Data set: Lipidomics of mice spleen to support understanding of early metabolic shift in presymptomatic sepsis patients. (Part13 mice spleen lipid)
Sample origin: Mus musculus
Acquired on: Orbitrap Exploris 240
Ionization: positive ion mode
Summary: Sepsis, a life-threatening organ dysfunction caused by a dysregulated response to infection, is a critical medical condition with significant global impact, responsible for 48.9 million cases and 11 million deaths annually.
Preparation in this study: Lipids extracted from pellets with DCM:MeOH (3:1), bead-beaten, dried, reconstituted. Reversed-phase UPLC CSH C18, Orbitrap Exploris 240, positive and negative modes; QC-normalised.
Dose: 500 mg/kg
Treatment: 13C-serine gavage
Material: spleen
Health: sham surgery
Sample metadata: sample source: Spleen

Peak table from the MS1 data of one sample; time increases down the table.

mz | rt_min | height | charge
1025.300 | 10.46 | 1.3e6 | -
1039.315 | 10.46 | 1.3e6 | -
858.149 | 10.46 | 1.1e6 | -
890.283 | 10.46 | 9.7e5 | 1
1012.304 | 10.46 | 7.1e5 | 1
745.622 | 10.46 | 7.0e5 | -
861.238 | 10.46 | 6.9e5 | -
512.416 | 10.46 | 3.7e5 | -
388.254 | 10.46 | 3.4e5 | -
274.274 | 10.46 | 3.0e5 | -
1019.216 | 10.48 | 2.1e6 | 1
355.070 | 10.48 | 1.2e6 | -
806.502 | 10.48 | 8.8e5 | -
927.251 | 10.48 | 4.8e5 | -
281.051 | 10.48 | 4.0e5 | -
963.251 | 10.49 | 1.5e6 | 1
299.062 | 10.49 | 1.2e6 | -
966.250 | 10.49 | 8.6e5 | -
812.518 | 10.49 | 7.8e5 | -
874.487 | 10.49 | 6.0e5 | -
746.560 | 10.49 | 4.3e5 | -
429.089 | 10.49 | 4.1e5 | -
223.064 | 10.49 | 3.7e5 | -
983.263 | 10.49 | 3.7e5 | -
415.037 | 10.49 | 2.8e5 | -
359.029 | 10.50 | 1.6e6 | 1
1000.113 | 10.50 | 7.2e5 | -
285.010 | 10.50 | 7.1e5 | -
371.101 | 10.50 | 7.1e5 | -
445.120 | 10.50 | 4.7e5 | -
607.392 | 10.50 | 3.6e5 | -
1031.317 | 10.51 | 1.9e6 | 1
203.086 | 10.51 | 1.7e6 | -
999.180 | 10.51 | 1.6e6 | 1
841.643 | 10.51 | 7.9e5 | 1
1014.304 | 10.51 | 6.3e5 | 1
668.618 | 10.51 | 6.2e5 | -
760.237 | 10.51 | 5.3e5 | -
250.075 | 10.51 | 4.5e5 | -
840.173 | 10.51 | 4.3e5 | -
249.568 | 10.51 | 4.1e5 | -
509.585 | 10.51 | 3.8e5 | -
526.431 | 10.51 | 3.7e5 | -
711.521 | 10.52 | 1.1e6 | -
268.978 | 10.52 | 8.9e5 | -
1023.215 | 10.52 | 8.4e5 | 1
356.070 | 10.52 | 4.7e5 | -
249.826 | 10.52 | 4.3e5 | -
807.508 | 10.52 | 4.1e5 | -
249.819 | 10.52 | 2.9e5 | -
249.576 | 10.53 | 4.5e5 | -
852.509 | 10.54 | 6.2e5 | -
225.043 | 10.54 | 5.1e5 | -
308.026 | 10.54 | 5.1e5 | -
709.556 | 10.54 | 4.5e5 | -
361.025 | 10.54 | 3.6e5 | -
965.251 | 10.55 | 1.2e6 | -
704.413 | 10.55 | 8.9e5 | -
778.589 | 10.55 | 7.7e5 | 1
1428.022 | 10.55 | 5.1e5 | -
227.450 | 10.55 | 4.7e5 | -
748.544 | 10.55 | 4.6e5 | -
750.597 | 10.55 | 4.0e5 | -
1363.856 | 10.56 | 1.6e6 | 1
1413.003 | 10.56 | 5.9e5 | 1
224.128 | 10.57 | 9.8e5 | -
813.522 | 10.57 | 3.6e5 | -
274.274 | 10.57 | 2.9e5 | -
1384.972 | 10.58 | 1.7e6 | 1
1427.021 | 10.58 | 3.8e5 | -
748.585 | 10.59 | 1.9e6 | 1
736.629 | 10.59 | 1.3e6 | 1
736.432 | 10.59 | 4.6e5 | -
721.507 | 10.61 | 1.5e6 | -
848.506 | 10.61 | 6.2e5 | -
838.633 | 10.61 | 5.3e5 | -
760.236 | 10.61 | 3.0e5 | -
396.332 | 10.61 | 2.2e5 | -
283.175 | 10.62 | 2.4e5 | -
667.469 | 10.62 | 2.1e5 | -
928.251 | 10.62 | 2.0e5 | -
818.280 | 10.63 | 2.4e5 | -
1007.285 | 10.63 | 2.1e5 | -
297.082 | 10.64 | 1.8e5 | -
965.244 | 10.65 | 2.0e5 | -
610.625 | 10.65 | 1.8e5 | -
520.333 | 10.65 | 1.6e5 | -
543.340 | 10.66 | 2.1e5 | -
820.622 | 10.68 | 7.3e5 | 1
537.535 | 10.68 | 2.4e5 | -
214.918 | 10.70 | 2.3e5 | -
540.535 | 10.72 | 3.6e5 | 1
758.569 | 10.73 | 4.5e5 | 1
782.569 | 10.73 | 4.2e5 | 1
924.270 | 10.73 | 4.1e5 | 1
1042.303 | 10.73 | 3.0e5 | 1
1015.262 | 10.73 | 2.4e5 | -
927.268 | 10.73 | 1.9e5 | -
745.593 | 10.73 | 1.8e5 | -
808.586 | 10.73 | 1.7e5 | -
1040.304 | 10.75 | 2.9e5 | -
1012.263 | 10.76 | 5.4e5 | 1
1016.261 | 10.76 | 1.7e5 | -
744.591 | 10.79 | 3.2e5 | -
775.604 | 10.86 | 3.9e5 | -
822.637 | 10.89 | 1.5e6 | 1
838.217 | 10.89 | 5.4e5 | -
742.573 | 10.89 | 4.5e5 | 1
634.541 | 10.89 | 2.9e5 | -
856.150 | 10.92 | 1.9e5 | 1
910.217 | 10.92 | 1.7e5 | 1
839.218 | 10.93 | 2.3e5 | 1
855.150 | 10.93 | 2.0e5 | -
876.267 | 10.93 | 2.0e5 | 1
824.648 | 10.93 | 2.0e5 | -
817.193 | 10.94 | 1.6e5 | -
862.251 | 10.95 | 5.8e5 | 1
836.617 | 10.95 | 3.5e5 | 1
639.496 | 10.95 | 2.1e5 | -
655.470 | 10.95 | 1.9e5 | 1
774.601 | 10.96 | 7.7e5 | -
766.536 | 10.96 | 4.3e5 | 1
1105.171 | 10.96 | 2.0e5 | 1
1104.174 | 10.96 | 1.7e5 | -
794.607 | 10.99 | 3.1e5 | 1
775.543 | 11.03 | 2.7e5 | -
242.121 | 11.03 | 2.0e5 | -
790.507 | 11.03 | 1.7e5 | 1
796.524 | 11.03 | 1.6e5 | 1
878.245 | 11.04 | 3.5e5 | 1
371.240 | 11.04 | 2.3e5 | 1
798.541 | 11.06 | 2.8e5 | -
774.541 | 11.07 | 4.8e5 | -
830.559 | 11.10 | 1.6e5 | -
670.188 | 11.11 | 1.9e6 | 1
768.589 | 11.11 | 7.3e5 | -
774.253 | 11.11 | 4.0e5 | 1
968.205 | 11.15 | 6.7e5 | 1
769.592 | 11.15 | 3.6e5 | -
1100.266 | 11.18 | 7.1e5 | 1
1074.234 | 11.18 | 4.8e5 | 1
1044.204 | 11.19 | 2.0e6 | 1
1086.249 | 11.20 | 1.7e5 | 1
778.574 | 11.26 | 9.7e5 | -
1072.234 | 11.26 | 4.7e5 | 1
824.616 | 11.26 | 4.7e5 | 1
800.618 | 11.26 | 1.7e5 | -
838.632 | 11.27 | 8.4e5 | 1
779.578 | 11.29 | 4.8e5 | -
850.251 | 11.37 | 1.8e5 | 1
817.193 | 11.40 | 3.6e5 | -
876.267 | 11.40 | 1.8e5 | 1
818.195 | 11.41 | 3.2e5 | -
819.192 | 11.41 | 2.9e5 | 1
862.251 | 11.43 | 7.3e5 | 1
855.150 | 11.43 | 6.3e5 | 1
676.529 | 11.43 | 1.7e5 | -
712.289 | 11.44 | 1.1e6 | 1
350.892 | 11.45 | 2.3e5 | -
1058.257 | 11.51 | 1.9e5 | 1
772.621 | 11.52 | 1.4e6 | 1
754.575 | 11.55 | 1.1e6 | 1
864.648 | 11.58 | 2.0e5 | 1
984.237 | 11.60 | 6.2e5 | 1
823.641 | 11.64 | 2.7e5 | 1
822.637 | 11.67 | 4.6e5 | -
774.253 | 11.67 | 2.8e5 | 1
709.515 | 11.69 | 3.6e5 | -
762.601 | 11.69 | 1.8e5 | -
702.543 | 11.70 | 1.4e6 | 1
1100.266 | 11.70 | 4.7e5 | -
663.454 | 11.72 | 1.3e6 | 1
724.527 | 11.72 | 1.7e5 | 1
800.616 | 11.74 | 3.4e5 | 1
1101.266 | 11.75 | 4.7e5 | 1
794.569 | 11.76 | 6.1e5 | 1
1074.233 | 11.77 | 2.5e5 | -
770.570 | 11.79 | 1.5e6 | 1
1044.204 | 11.80 | 1.4e6 | 1
780.590 | 11.80 | 5.6e5 | 1
1072.234 | 11.84 | 2.7e5 | 1
1075.232 | 11.84 | 1.6e5 | -
790.508 | 11.93 | 2.0e5 | 1
796.524 | 11.93 | 1.8e5 | -
838.632 | 11.94 | 2.1e6 | 1
774.540 | 11.94 | 6.3e5 | 1
788.269 | 12.01 | 4.3e5 | 1
772.621 | 12.06 | 9.6e5 | -
1040.299 | 12.07 | 4.7e5 | -
778.575 | 12.08 | 1.4e6 | -
785.653 | 12.08 | 8.2e5 | 1
705.562 | 12.09 | 2.2e5 | -
773.625 | 12.10 | 5.0e5 | -
782.569 | 12.10 | 2.5e5 | 1
848.654 | 12.10 | 1.9e5 | -
1012.268 | 12.11 | 1.2e6 | 1
1041.299 | 12.11 | 4.4e5 | 1
779.578 | 12.12 | 7.5e5 | -
704.559 | 12.12 | 4.3e5 | -
1026.282 | 12.12 | 3.9e5 | 1
1005.166 | 12.12 | 3.6e5 | 1
728.559 | 12.12 | 2.8e5 | 1
908.239 | 12.15 | 1.2e6 | 1
1015.267 | 12.16 | 5.8e5 | 1
1072.234 | 12.18 | 3.2e5 | 1
784.582 | 12.19 | 3.2e5 | 1
1100.266 | 12.22 | 6.4e5 | 1
1044.203 | 12.25 | 1.6e6 | 1
1074.233 | 12.25 | 2.9e5 | -
610.221 | 12.28 | 9.5e5 | 1
740.265 | 12.28 | 6.2e5 | 1
1134.254 | 12.28 | 3.5e5 | 1
1075.233 | 12.28 | 1.7e5 | -
742.264 | 12.31 | 2.8e5 | 1
1190.315 | 12.31 | 1.9e5 | 1
835.259 | 12.37 | 2.4e5 | -
834.259 | 12.45 | 2.9e5 | -
836.258 | 12.46 | 2.0e5 | 1
939.285 | 12.47 | 2.1e5 | -
728.559 | 12.50 | 6.3e5 | -
940.284 | 12.50 | 2.1e5 | 1
810.599 | 12.51 | 3.6e5 | -
833.651 | 12.52 | 4.3e5 | -
938.283 | 12.52 | 2.4e5 | -
790.623 | 12.53 | 1.3e6 | -
668.263 | 12.53 | 8.9e5 | 1
729.563 | 12.53 | 3.0e5 | 1
634.541 | 12.53 | 2.8e5 | 1
816.214 | 12.53 | 2.1e5 | -
432.280 | 12.53 | 1.9e5 | -
948.361 | 12.54 | 1.2e6 | 1
933.324 | 12.54 | 4.5e5 | -
655.470 | 12.54 | 2.1e5 | -
1072.234 | 12.54 | 2.1e5 | -
920.330 | 12.55 | 1.5e6 | 1
754.575 | 12.55 | 1.4e6 | 1
934.332 | 12.55 | 5.8e5 | 1
1101.266 | 12.55 | 5.4e5 | 1
919.309 | 12.55 | 2.6e5 | -
639.496 | 12.55 | 2.5e5 | 1
815.213 | 12.55 | 2.4e5 | -
1100.266 | 12.57 | 4.5e5 | -
282.905 | 12.57 | 3.0e5 | -
914.231 | 12.57 | 2.2e5 | -
894.412 | 12.57 | 1.7e5 | -
817.212 | 12.57 | 1.7e5 | 1
791.626 | 12.58 | 2.6e5 | -
1073.236 | 12.58 | 2.4e5 | -
355.070 | 12.58 | 2.4e5 | -
895.620 | 12.58 | 1.9e5 | -
202.078 | 12.59 | 1.0e6 | 1
1047.203 | 12.59 | 3.8e5 | 1
834.656 | 12.59 | 2.2e5 | 1
785.653 | 12.60 | 5.7e5 | 1
299.062 | 12.60 | 2.3e5 | -
203.086 | 12.61 | 2.3e5 | -
1074.233 | 12.61 | 2.3e5 | -
915.228 | 12.61 | 1.8e5 | -
780.591 | 12.64 | 4.2e5 | -
968.301 | 12.64 | 2.0e5 | 1
964.301 | 12.66 | 8.5e5 | 1
781.593 | 12.71 | 2.3e5 | 1
1046.295 | 12.75 | 1.6e5 | 1
1008.166 | 12.76 | 2.6e5 | 1
1026.283 | 12.77 | 6.9e5 | 1
990.236 | 12.77 | 3.0e5 | -
718.295 | 12.78 | 4.4e5 | 1
741.195 | 12.80 | 7.0e5 | 1
818.279 | 12.80 | 6.9e5 | 1
818.565 | 12.80 | 2.9e5 | 1
991.184 | 12.80 | 2.3e5 | 1
799.595 | 12.81 | 2.0e5 | -
1013.269 | 12.83 | 1.4e6 | -
1016.266 | 12.83 | 4.2e5 | -
665.536 | 12.84 | 1.6e5 | 1
548.540 | 12.95 | 2.9e5 | 1
566.551 | 12.96 | 5.1e5 | 1
639.640 | 12.96 | 2.0e5 | 1
864.648 | 12.98 | 6.3e5 | 1
588.533 | 12.98 | 2.5e5 | 1
838.633 | 13.02 | 3.5e5 | 1
967.211 | 13.05 | 4.5e5 | -
1026.283 | 13.06 | 1.0e6 | 1
1005.166 | 13.06 | 6.9e5 | 1
990.185 | 13.06 | 6.1e5 | 1
989.188 | 13.06 | 4.9e5 | -
720.552 | 13.06 | 2.2e5 | -
1011.251 | 13.06 | 1.7e5 | -
1010.253 | 13.06 | 1.7e5 | -
814.633 | 13.07 | 1.7e6 | 1
969.209 | 13.07 | 4.2e5 | 1
730.575 | 13.07 | 3.9e5 | 1
1048.201 | 13.08 | 6.3e5 | 1
1072.235 | 13.08 | 4.6e5 | 1
908.239 | 13.09 | 1.1e6 | 1
510.524 | 13.09 | 1.8e5 | -
424.363 | 13.11 | 2.1e5 | -
1053.533 | 13.12 | 1.8e5 | -
572.437 | 13.12 | 1.8e5 | -
543.340 | 13.12 | 1.6e5 | -
610.541 | 13.13 | 1.5e6 | 1
615.496 | 13.13 | 1.1e6 | 1
631.470 | 13.13 | 5.2e5 | -
1193.316 | 13.13 | 4.5e5 | 1
818.600 | 13.13 | 2.2e5 | -
638.572 | 13.13 | 2.2e5 | -
1163.288 | 13.13 | 2.1e5 | -
1118.223 | 13.13 | 1.9e5 | -
817.941 | 13.13 | 1.9e5 | -
1165.283 | 13.13 | 1.7e5 | -
1176.293 | 13.13 | 1.6e5 | -
802.285 | 13.14 | 7.0e5 | 1
1256.187 | 13.14 | 4.1e5 | -
1254.189 | 13.14 | 2.8e5 | -
528.411 | 13.14 | 2.7e5 | -
1310.251 | 13.14 | 2.7e5 | 1
361.366 | 13.14 | 2.7e5 | -
1061.255 | 13.14 | 2.2e5 | -
836.616 | 13.14 | 1.8e5 | -
778.576 | 13.15 | 8.7e5 | -
834.257 | 13.15 | 7.7e5 | -
998.289 | 13.15 | 4.8e5 | -
836.257 | 13.15 | 4.3e5 | -
797.182 | 13.15 | 3.9e5 | -
468.390 | 13.15 | 3.7e5 | -
820.602 | 13.15 | 3.7e5 | -
718.533 | 13.15 | 2.7e5 | -
540.447 | 13.15 | 2.3e5 | -
652.147 | 13.16 | 6.5e5 | -
300.145 | 13.16 | 4.9e5 | -
824.652 | 13.17 | 2.0e6 | 1
840.649 | 13.17 | 1.7e6 | 1
778.915 | 13.17 | 5.6e5 | -
268.978 | 13.18 | 1.9e6 | -
796.583 | 13.18 | 1.7e6 | 1
808.968 | 13.18 | 1.2e6 | -
811.596 | 13.18 | 1.2e6 | 1
810.600 | 13.18 | 1.1e6 | -
756.635 | 13.18 | 9.2e5 | -
794.584 | 13.18 | 8.8e5 | -
1190.315 | 13.18 | 8.2e5 | -
1254.286 | 13.18 | 7.6e5 | -
796.335 | 13.18 | 5.9e5 | -
1099.319 | 13.19 | 1.8e6 | -
770.566 | 13.19 | 1.6e6 | -
285.010 | 13.19 | 1.6e6 | -
752.557 | 13.19 | 1.4e6 | -
709.517 | 13.19 | 1.4e6 | -
1057.284 | 13.19 | 1.3e6 | -
783.575 | 13.19 | 1.3e6 | -
834.614 | 13.19 | 1.2e6 | 1
881.258 | 13.19 | 1.1e6 | -
803.591 | 13.19 | 1.1e6 | -
268.081 | 13.19 | 1.1e6 | -
1192.316 | 13.19 | 1.1e6 | -
268.331 | 13.19 | 1.0e6 | -
356.071 | 13.19 | 1.0e6 | -
268.323 | 13.19 | 9.5e5 | -
778.072 | 13.19 | 9.5e5 | -
727.543 | 13.19 | 9.4e5 | -
719.534 | 13.19 | 9.1e5 | -
779.575 | 13.19 | 8.4e5 | -
429.088 | 13.19 | 8.3e5 | -
268.581 | 13.19 | 8.1e5 | -
801.965 | 13.19 | 7.1e5 | -
368.425 | 13.19 | 6.5e5 | -
482.405 | 13.19 | 6.3e5 | -
770.942 | 13.19 | 6.3e5 | -
738.044 | 13.20 | 1.2e6 | -
750.555 | 13.20 | 9.8e5 | -
825.104 | 13.20 | 9.0e5 | -
770.692 | 13.20 | 7.7e5 | -
842.616 | 13.20 | 7.0e5 | -
810.845 | 13.20 | 6.9e5 | -
767.568 | 13.20 | 6.8e5 | -
749.549 | 13.20 | 5.7e5 | -
1134.255 | 13.21 | 1.6e6 | -
798.086 | 13.21 | 1.3e6 | -
805.592 | 13.21 | 1.2e6 | -
768.552 | 13.21 | 1.1e6 | 1
828.607 | 13.21 | 1.1e6 | -
745.547 | 13.21 | 9.9e5 | -
739.549 | 13.21 | 9.6e5 | 1
765.187 | 13.21 | 8.9e5 | -
772.569 | 13.21 | 8.2e5 | -
641.512 | 13.22 | 2.0e6 | 1
625.237 | 13.22 | 1.5e6 | 1
657.486 | 13.22 | 1.3e6 | -
730.537 | 13.22 | 1.2e6 | -
799.589 | 13.22 | 1.0e6 | -
786.953 | 13.22 | 9.9e5 | -
832.611 | 13.22 | 8.3e5 | -
830.608 | 13.22 | 7.5e5 | -
801.716 | 13.22 | 7.3e5 | -
782.574 | 13.22 | 6.8e5 | -
756.560 | 13.22 | 6.7e5 | -
774.568 | 13.22 | 6.5e5 | -
624.236 | 13.23 | 2.1e6 | -
1060.256 | 13.23 | 1.4e6 | -
876.302 | 13.23 | 1.1e6 | 1
